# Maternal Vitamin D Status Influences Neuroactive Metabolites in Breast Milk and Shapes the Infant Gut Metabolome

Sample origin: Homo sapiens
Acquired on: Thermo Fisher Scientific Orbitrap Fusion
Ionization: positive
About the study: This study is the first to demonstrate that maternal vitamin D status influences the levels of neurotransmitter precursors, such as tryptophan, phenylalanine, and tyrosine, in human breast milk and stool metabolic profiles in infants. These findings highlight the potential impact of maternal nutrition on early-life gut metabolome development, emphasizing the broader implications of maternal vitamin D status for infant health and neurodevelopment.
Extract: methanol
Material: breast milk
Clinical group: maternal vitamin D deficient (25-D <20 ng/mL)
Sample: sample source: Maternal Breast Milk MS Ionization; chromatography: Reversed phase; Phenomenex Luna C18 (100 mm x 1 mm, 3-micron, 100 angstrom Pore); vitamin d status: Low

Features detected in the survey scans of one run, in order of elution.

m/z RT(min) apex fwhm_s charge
305.1571 34.12 3.9e4 5 -
547.4392 34.12 2.8e4 13 -
100.5100 34.12 2.6e4 15 -
403.3423 34.12 2.4e4 4 -
343.1236 34.12 2.4e4 8 -
129.0546 34.12 2.2e4 3 -
160.0969 34.12 1.6e4 4 -
223.9884 34.12 1.5e4 16 -
220.5386 34.12 1.4e4 4 -
327.7034 34.12 1.4e4 4 -
132.1019 34.12 1.4e4 2 -
207.1241 34.12 1.4e4 5 -
111.0203 34.15 8.1e4 4 -
478.3995 34.17 1.5e4 6 -
485.3839 34.18 1.2e4 9 -
124.0869 34.19 6.2e4 3 -
111.0203 34.21 9.3e4 5 -
136.0218 34.22 5.6e4 3 -
641.4783 34.24 2.8e4 13 -
639.5557 34.26 1.5e4 14 -
136.0216 34.27 9.0e4 4 -
338.3418 34.27 5.7e4 8 1
603.4824 34.27 4.7e4 8 -
129.0546 34.27 2.6e4 11 -
371.3010 34.27 1.5e4 6 -
413.2663 34.27 1.2e4 17 -
132.1019 34.28 1.2e4 2 -
642.4806 34.28 1.2e4 12 -
144.9821 34.29 6.9e4 6 -
643.5870 34.29 4.6e4 10 -
499.4184 34.29 3.7e4 5 -
392.2878 34.29 2.4e4 11 -
543.4079 34.29 2.1e4 6 1
410.2749 34.29 1.7e4 9 -
434.3013 34.29 1.4e4 3 -
545.4235 34.29 1.2e4 10 1
124.0869 34.30 6.5e4 2 -
111.0203 34.32 6.3e4 5 -
144.9821 34.33 6.5e4 3 -
136.0216 34.34 8.4e4 4 -
603.4922 34.43 2.9e4 4 -
547.4392 34.43 2.8e4 2 1
477.3964 34.43 2.6e4 5 -
429.3687 34.43 2.6e4 10 1
403.3422 34.43 2.3e4 2 -
617.4806 34.43 1.8e4 5 -
439.3530 34.43 1.3e4 5 -
327.7033 34.45 1.7e4 4 -
141.9833 34.46 3.7e4 9 -
129.0546 34.46 2.1e4 4 -
470.4203 34.46 1.5e4 6 -
371.3010 34.46 1.4e4 4 -
112.0180 34.48 4.8e4 3 -
371.3008 34.51 1.8e4 3 -
498.4156 34.55 1.0e5 2 1
409.2714 34.55 7.1e4 2 -
643.5867 34.55 4.9e4 11 1
416.3733 34.55 4.6e4 15 -
129.0546 34.55 3.2e4 5 1
604.4859 34.55 2.6e4 2 -
395.3039 34.55 2.0e4 2 -
543.4074 34.55 1.9e4 2 -
434.3009 34.55 1.7e4 2 -
312.3260 34.55 1.4e4 3 -
410.4356 34.55 1.1e4 4 -
112.0180 34.57 7.2e4 5 -
402.3577 34.58 1.2e4 7 -
503.4310 34.58 1.2e4 5 -
100.5100 34.60 3.8e4 5 -
141.9833 34.61 7.2e4 4 -
124.0869 34.61 9.3e4 2 -
115.9641 34.62 4.4e4 4 -
100.0140 34.62 1.3e4 3 -
116.9719 34.63 1.9e4 3 -
165.9910 34.64 7.2e4 5 -
603.4917 34.64 5.1e4 6 -
547.4389 34.64 3.2e4 13 1
617.4801 34.64 2.5e4 6 -
503.4305 34.64 1.6e4 9 -
639.5553 34.64 1.4e4 9 -
485.3839 34.64 1.4e4 5 1
453.3937 34.64 1.1e4 11 -
603.4822 34.66 5.2e4 10 1
147.0652 34.66 3.0e4 7 -
434.3006 34.66 1.5e4 9 -
102.0339 34.68 1.0e5 2 -
371.3266 34.68 3.0e4 5 -
153.9933 34.69 6.9e4 3 -
112.9668 34.70 1.0e5 3 -
124.0870 34.72 9.8e4 9 -
371.3275 34.72 5.2e4 14 -
290.2147 34.72 2.8e4 14 2
451.3170 34.72 1.5e4 13 -
399.2751 34.72 1.3e4 2 -
238.1727 34.72 1.3e4 11 -
525.3714 34.72 1.3e4 15 -
256.1456 34.73 5.4e4 22 -
129.0546 34.73 5.0e4 9 -
123.0404 34.73 2.9e4 17 -
442.3306 34.73 2.8e4 10 -
